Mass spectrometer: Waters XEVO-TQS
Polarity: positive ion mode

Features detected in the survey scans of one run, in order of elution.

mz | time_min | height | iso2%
834.703 | 9.51 | 1.4e7 | -
834.191 | 9.51 | 1.4e7 | -
834.383 | 9.51 | 1.3e7 | -
834.959 | 9.51 | 1.3e7 | -
834.511 | 9.51 | 1.3e7 | -
834.319 | 9.51 | 1.3e7 | -
834.831 | 9.51 | 1.2e7 | -
542.071 | 9.51 | 1.2e7 | -
834.575 | 9.51 | 1.1e7 | -
542.007 | 9.51 | 1.1e7 | -
542.391 | 9.51 | 1.1e7 | -
541.943 | 9.51 | 1.1e7 | -
834.895 | 9.51 | 1.1e7 | -
542.135 | 9.51 | 1.1e7 | -
542.199 | 9.56 | 1.1e7 | -
541.815 | 9.56 | 1.0e7 | -
570.746 | 9.62 | 1.3e7 | -
569.722 | 9.62 | 1.3e7 | -
571.258 | 9.67 | 1.5e7 | -
571.066 | 9.67 | 1.4e7 | -
571.322 | 9.67 | 1.3e7 | -
571.002 | 9.67 | 1.3e7 | -
571.194 | 9.67 | 1.2e7 | -
571.578 | 9.67 | 1.1e7 | -
571.514 | 9.67 | 1.1e7 | -
571.130 | 9.72 | 1.4e7 | -
570.810 | 9.72 | 1.4e7 | -
571.386 | 9.72 | 1.3e7 | -
570.938 | 9.72 | 1.1e7 | -
570.874 | 9.72 | 1.1e7 | -
842.191 | 9.77 | 1.2e7 | -
841.999 | 9.83 | 1.1e7 | -
842.255 | 9.83 | 1.1e7 | -
842.319 | 9.83 | 1.1e7 | -
842.063 | 9.83 | 1.0e7 | -
841.871 | 9.83 | 1.0e7 | -
841.807 | 9.83 | 9.9e6 | -
842.383 | 9.83 | 9.1e6 | -
842.127 | 9.88 | 1.1e7 | -
842.447 | 9.88 | 9.5e6 | -
754.312 | 9.93 | 1.2e7 | -
754.120 | 9.93 | 1.2e7 | -
754.056 | 9.93 | 1.1e7 | -
841.935 | 9.93 | 9.7e6 | -
754.184 | 9.93 | 9.7e6 | -
750.600 | 9.93 | 7.4e6 | -
754.248 | 9.98 | 1.1e7 | -
753.928 | 9.98 | 1.0e7 | -
753.992 | 9.98 | 9.7e6 | -
753.864 | 9.98 | 9.1e6 | -
781.899 | 10.04 | 1.3e7 | -
768.394 | 10.04 | 1.2e7 | -
768.202 | 10.04 | 1.1e7 | -
710.213 | 10.04 | 8.7e6 | -
782.347 | 10.09 | 1.4e7 | -
795.916 | 10.09 | 1.4e7 | -
782.283 | 10.09 | 1.4e7 | -
782.411 | 10.09 | 1.2e7 | -
782.091 | 10.09 | 1.2e7 | -
782.155 | 10.09 | 1.2e7 | -
781.963 | 10.09 | 1.2e7 | -
782.027 | 10.14 | 1.4e7 | -
782.219 | 10.14 | 1.4e7 | -
782.539 | 10.14 | 1.2e7 | -
782.475 | 10.14 | 1.1e7 | -
796.748 | 10.14 | 1.1e7 | -
796.172 | 10.20 | 1.6e7 | -
796.492 | 10.20 | 1.4e7 | -
796.620 | 10.20 | 1.2e7 | -
536.951 | 10.20 | 1.0e7 | -
578.234 | 10.20 | 1.0e7 | -
797.516 | 10.20 | 9.8e6 | -
797.580 | 10.20 | 9.4e6 | -
537.015 | 10.20 | 8.9e6 | -
796.044 | 10.25 | 1.6e7 | -
810.125 | 10.25 | 1.5e7 | -
796.556 | 10.25 | 1.4e7 | -
795.788 | 10.25 | 1.3e7 | -
809.933 | 10.25 | 1.2e7 | -
795.852 | 10.25 | 1.2e7 | -
796.684 | 10.25 | 1.1e7 | -
797.132 | 10.25 | 1.0e7 | -
797.452 | 10.25 | 1.0e7 | -
797.708 | 10.25 | 9.2e6 | -
810.573 | 10.30 | 1.3e7 | -
809.997 | 10.30 | 1.3e7 | -
809.869 | 10.30 | 1.1e7 | -
709.701 | 10.30 | 1.0e7 | -
809.805 | 10.30 | 9.7e6 | -
810.317 | 10.35 | 1.5e7 | -
810.445 | 10.35 | 1.5e7 | -
810.061 | 10.35 | 1.4e7 | -
810.253 | 10.35 | 1.4e7 | -
810.189 | 10.35 | 1.3e7 | -
810.637 | 10.35 | 1.1e7 | -
810.509 | 10.35 | 1.1e7 | -
686.403 | 10.35 | 1.1e7 | -
533.751 | 10.35 | 1.0e7 | -
536.759 | 10.35 | 1.0e7 | -
709.765 | 10.35 | 1.0e7 | -
622.014 | 10.35 | 9.8e6 | -
490.227 | 10.35 | 9.0e6 | -
824.334 | 10.41 | 1.1e7 | -
709.829 | 10.41 | 1.1e7 | -
536.823 | 10.41 | 1.0e7 | -
824.142 | 10.41 | 1.0e7 | -
622.078 | 10.41 | 9.1e6 | -
824.526 | 10.41 | 9.1e6 | -
832.207 | 10.41 | 8.2e6 | -
824.462 | 10.46 | 1.3e7 | -
683.203 | 10.46 | 1.2e7 | -
824.206 | 10.46 | 1.0e7 | -
824.398 | 10.46 | 9.9e6 | -
686.787 | 10.46 | 9.3e6 | -
612.285 | 10.51 | 1.0e7 | -
609.213 | 10.51 | 9.7e6 | -
537.079 | 10.51 | 9.1e6 | -
536.695 | 10.56 | 9.6e6 | -
535.479 | 10.62 | 1.4e7 | -
535.543 | 10.62 | 1.4e7 | -
535.415 | 10.62 | 1.3e7 | -
710.149 | 10.62 | 1.1e7 | -
537.143 | 10.62 | 9.1e6 | -
665.985 | 10.62 | 8.9e6 | -
534.135 | 10.67 | 9.5e6 | -
686.723 | 10.67 | 9.2e6 | -
535.287 | 10.67 | 8.3e6 | -
536.183 | 10.72 | 1.3e7 | -
536.247 | 10.72 | 1.0e7 | -
536.055 | 10.78 | 1.4e7 | -
571.194 | 10.78 | 7.9e6 | -
611.389 | 10.83 | 1.2e7 | -
536.503 | 10.83 | 8.1e6 | -
621.758 | 10.83 | 8.1e6 | -
536.887 | 10.88 | 1.1e7 | -
621.886 | 10.88 | 9.4e6 | -
489.843 | 10.88 | 9.0e6 | -
621.694 | 10.88 | 8.9e6 | -
489.971 | 10.88 | 8.7e6 | -
535.351 | 10.93 | 1.1e7 | -
709.637 | 10.93 | 8.7e6 | -
666.049 | 10.93 | 8.6e6 | -
533.879 | 10.99 | 9.9e6 | -
534.199 | 10.99 | 9.1e6 | -
571.130 | 11.04 | 8.5e6 | -
490.035 | 11.14 | 1.2e7 | -
541.943 | 11.14 | 9.7e6 | -
831.951 | 11.20 | 9.4e6 | -
389.163 | 11.25 | 9.1e6 | -
760.265 | 11.25 | 8.6e6 | -
542.071 | 11.36 | 1.1e7 | -
389.227 | 11.36 | 9.0e6 | -
430.318 | 11.36 | 8.6e6 | -
686.403 | 11.36 | 8.2e6 | -
832.143 | 11.36 | 7.8e6 | -
612.093 | 11.41 | 1.3e7 | -
430.062 | 11.46 | 9.4e6 | -
609.213 | 11.46 | 8.1e6 | -
536.119 | 11.51 | 1.3e7 | -
831.887 | 11.51 | 1.1e7 | -
577.850 | 11.51 | 8.8e6 | -
686.659 | 11.57 | 1.0e7 | -
686.915 | 11.57 | 9.6e6 | -
832.783 | 11.57 | 8.6e6 | -
534.071 | 11.57 | 8.4e6 | -
686.467 | 11.62 | 9.6e6 | -
542.263 | 11.62 | 9.5e6 | -
542.007 | 11.62 | 9.3e6 | -
457.521 | 11.67 | 1.4e7 | -
363.049 | 11.67 | 9.1e6 | -
401.644 | 11.67 | 8.4e6 | -
832.015 | 11.72 | 9.1e6 | -
831.439 | 11.72 | 8.9e6 | -
831.503 | 11.78 | 9.5e6 | -
710.085 | 11.78 | 9.2e6 | -
832.207 | 11.78 | 8.7e6 | -
334.759 | 11.78 | 8.2e6 | -
612.157 | 11.83 | 1.0e7 | -
325.734 | 11.83 | 1.0e7 | -
388.971 | 11.83 | 8.9e6 | -
571.386 | 11.83 | 8.9e6 | -
430.126 | 11.88 | 8.9e6 | -
577.786 | 11.88 | 8.4e6 | -
363.177 | 11.88 | 7.6e6 | -
570.874 | 11.94 | 9.4e6 | -
686.851 | 11.94 | 8.9e6 | -
683.203 | 11.99 | 8.9e6 | -
536.951 | 12.04 | 8.1e6 | -
750.856 | 12.09 | 8.9e6 | -
832.079 | 12.09 | 8.1e6 | -
686.531 | 12.09 | 7.7e6 | -
831.951 | 12.15 | 8.3e6 | -
430.318 | 12.15 | 8.0e6 | -
488.563 | 12.20 | 9.8e6 | -
542.519 | 12.20 | 8.7e6 | -
363.241 | 12.20 | 7.5e6 | -
542.455 | 12.25 | 9.0e6 | -
570.746 | 12.25 | 8.0e6 | -
335.143 | 12.25 | 7.9e6 | -
335.207 | 12.30 | 8.0e6 | -
363.049 | 12.30 | 7.3e6 | -
331.431 | 12.36 | 1.0e7 | -
389.227 | 12.36 | 9.5e6 | -
536.823 | 12.36 | 6.8e6 | -
430.254 | 12.41 | 9.8e6 | -
334.887 | 12.41 | 8.0e6 | -
570.938 | 12.46 | 8.2e6 | -
686.979 | 12.46 | 8.1e6 | -
388.779 | 12.52 | 8.7e6 | -
362.857 | 12.52 | 7.7e6 | -
326.566 | 12.57 | 8.0e6 | -
750.920 | 12.57 | 7.0e6 | -
267.681 | 12.62 | 1.2e7 | -
750.728 | 12.62 | 7.7e6 | -
335.079 | 12.67 | 8.8e6 | -
363.113 | 12.73 | 7.5e6 | -
362.985 | 12.73 | 7.3e6 | -
408.237 | 12.78 | 7.7e6 | -
569.722 | 12.78 | 7.5e6 | -
750.984 | 12.83 | 7.9e6 | -
430.382 | 12.83 | 7.9e6 | -
536.247 | 12.83 | 7.6e6 | -
570.874 | 12.88 | 7.8e6 | -
571.130 | 12.88 | 7.7e6 | -
759.817 | 12.99 | 8.2e6 | -
389.355 | 13.10 | 9.6e6 | -
571.066 | 13.15 | 9.9e6 | -
571.258 | 13.15 | 9.4e6 | -
686.467 | 13.15 | 8.3e6 | -
516.725 | 13.15 | 7.5e6 | -
430.190 | 13.20 | 7.8e6 | -
335.143 | 13.25 | 8.0e6 | -
325.734 | 13.36 | 9.0e6 | -
408.173 | 13.36 | 8.8e6 | -
686.531 | 13.36 | 8.7e6 | -
430.126 | 13.41 | 8.7e6 | -
335.207 | 13.41 | 7.6e6 | -
569.722 | 13.46 | 7.2e6 | -
430.318 | 13.52 | 8.2e6 | -
686.723 | 13.57 | 9.1e6 | -
334.823 | 13.57 | 8.7e6 | -
759.561 | 13.57 | 7.3e6 | -
759.881 | 13.62 | 8.3e6 | -
571.130 | 13.62 | 8.2e6 | -
335.015 | 13.62 | 7.5e6 | -
536.119 | 13.62 | 7.2e6 | -
570.874 | 13.62 | 7.1e6 | -
407.981 | 13.68 | 7.5e6 | -
388.779 | 13.73 | 8.1e6 | -
571.322 | 13.73 | 8.1e6 | -
686.595 | 13.78 | 9.1e6 | -
759.177 | 13.78 | 8.6e6 | -
571.258 | 13.78 | 7.5e6 | -
141.783 | 13.78 | 6.9e6 | -
687.043 | 13.83 | 9.3e6 | -
334.951 | 13.83 | 8.3e6 | -
570.810 | 13.83 | 8.2e6 | -
362.985 | 13.83 | 7.2e6 | -
141.847 | 13.89 | 8.8e6 | -
141.975 | 13.89 | 8.0e6 | -
571.002 | 13.89 | 7.4e6 | -
759.689 | 13.89 | 7.0e6 | -
429.934 | 13.94 | 9.1e6 | -
142.103 | 13.99 | 6.9e6 | -
402.540 | 14.04 | 9.1e6 | -
430.062 | 14.04 | 8.1e6 | -
759.433 | 14.04 | 8.0e6 | -
98.068 | 14.04 | 7.7e6 | -
97.876 | 14.04 | 7.4e6 | -
759.241 | 14.10 | 8.2e6 | -
98.004 | 14.10 | 7.9e6 | -
516.725 | 14.10 | 6.8e6 | -
362.857 | 14.15 | 8.2e6 | -
686.467 | 14.15 | 7.5e6 | -
141.911 | 14.20 | 9.4e6 | -
142.039 | 14.20 | 7.6e6 | -
686.275 | 14.31 | 7.3e6 | -
408.237 | 14.36 | 7.4e6 | -
198.876 | 14.36 | 7.4e6 | -
335.143 | 14.41 | 7.3e6 | -
687.043 | 14.41 | 6.9e6 | -
759.497 | 14.52 | 8.1e6 | -
759.625 | 14.57 | 6.5e6 | -
536.119 | 14.68 | 7.3e6 | -
139.223 | 14.68 | 6.8e6 | -
